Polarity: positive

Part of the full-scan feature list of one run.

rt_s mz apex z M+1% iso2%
1059 424.365 1.3e2 - - -
1059 488.389 8.9e1 - - -
1059 663.458 8.4e1 - - -
1059 685.553 8.1e1 - - -
1059 711.595 7.0e1 - - -
1059 444.336 6.7e1 - - -
1059 514.514 6.1e1 - - -
1059 511.384 6.1e1 - - -
1059 800.620 4.9e1 - - -
1060 610.604 1.6e2 - - -
1060 642.555 1.6e2 - - -
1060 366.312 1.5e2 1 32 -
1060 540.426 9.4e1 - - -
1060 448.373 7.5e1 - - -
1060 623.503 7.2e1 - - -
1060 754.629 6.7e1 - - -
1060 486.379 6.7e1 - - -
1060 472.367 5.2e1 - - -
1060 715.645 5.0e1 - - -
1060 551.501 1.5e2 - - -
1060 619.562 1.3e2 - - -
1060 380.319 9.5e1 - - -
1060 409.347 9.1e1 - - -
1060 597.597 8.2e1 - - -
1060 541.429 8.0e1 - - -
1060 484.472 7.8e1 - - -
1060 768.646 5.6e1 - - -
1060 689.642 5.2e1 - - -
1061 475.383 1.4e2 - - -
1061 487.368 1.4e2 - - -
1061 491.413 1.4e2 - - -
1061 503.408 1.3e2 - - -
1061 479.419 1.3e2 - - -
1061 497.462 1.1e2 - - -
1061 696.619 1.1e2 - - -
1061 515.418 1.0e2 - - -
1061 502.418 1.0e2 - - -
1061 488.395 1.0e2 - - -
1061 411.350 9.6e1 - - -
1061 705.517 8.8e1 - - -
1061 433.343 8.1e1 - - -
1061 616.448 7.0e1 - - -
1061 354.281 6.0e1 - - -
1061 587.355 5.9e1 - - -
1061 406.331 5.1e1 - - -
1061 621.397 4.6e1 - - -
1061 685.183 4.6e1 - - -
1061 628.531 1.6e2 - - -
1061 542.428 1.6e2 - - -
1061 621.576 1.6e2 - - -
1061 589.515 1.5e2 - - -
1061 558.472 1.4e2 - - -
1061 519.439 1.4e2 - - -
1061 559.470 1.4e2 - - -
1061 544.463 1.4e2 - - -
1061 633.588 1.3e2 - - -
1061 453.395 1.2e2 - - -
1061 682.595 1.2e2 - - -
1061 596.483 1.1e2 - - -
1061 499.389 9.9e1 - - -
1061 675.628 8.0e1 - - -
1061 625.622 7.5e1 - - -
1061 697.578 7.4e1 - - -
1061 675.496 7.0e1 - - -
1061 661.477 6.3e1 - - -
1061 539.406 5.8e1 - - -
1062 521.460 1.6e2 - - -
1062 684.570 1.6e2 - - -
1062 567.536 1.5e2 - - -
1062 615.506 1.5e2 - - -
1062 424.361 1.4e2 - - -
1062 517.419 1.4e2 - - -
1062 571.458 1.4e2 - - -
1062 631.561 1.4e2 - - -
1062 530.442 1.3e2 - - -
1062 545.455 1.3e2 - - -
1062 511.482 1.3e2 - - -
1062 462.388 1.1e2 - - -
1062 686.619 1.1e2 1 51 -
1062 597.481 1.1e2 - - -
1062 516.430 1.1e2 - - -
1062 688.646 1.1e2 - - -
1062 583.471 1.0e2 - - -
1062 397.334 9.6e1 - - -
1062 663.636 8.8e1 - - -
1062 541.533 8.6e1 - - -
1062 368.300 6.5e1 - - -
1062 556.565 5.1e1 - - -
1062 662.492 5.0e1 - - -
1062 549.491 1.6e2 - - -
1062 547.477 1.5e2 - - -
1062 512.494 1.5e2 - - -
1062 638.632 1.3e2 - - -
1062 515.409 1.0e2 - - -
1062 569.449 9.2e1 - - -
1062 474.387 9.0e1 - - -
1062 568.447 7.8e1 - - -
1062 704.678 6.7e1 - - -
1062 513.509 4.8e1 - - -
1063 591.531 1.7e2 - - -
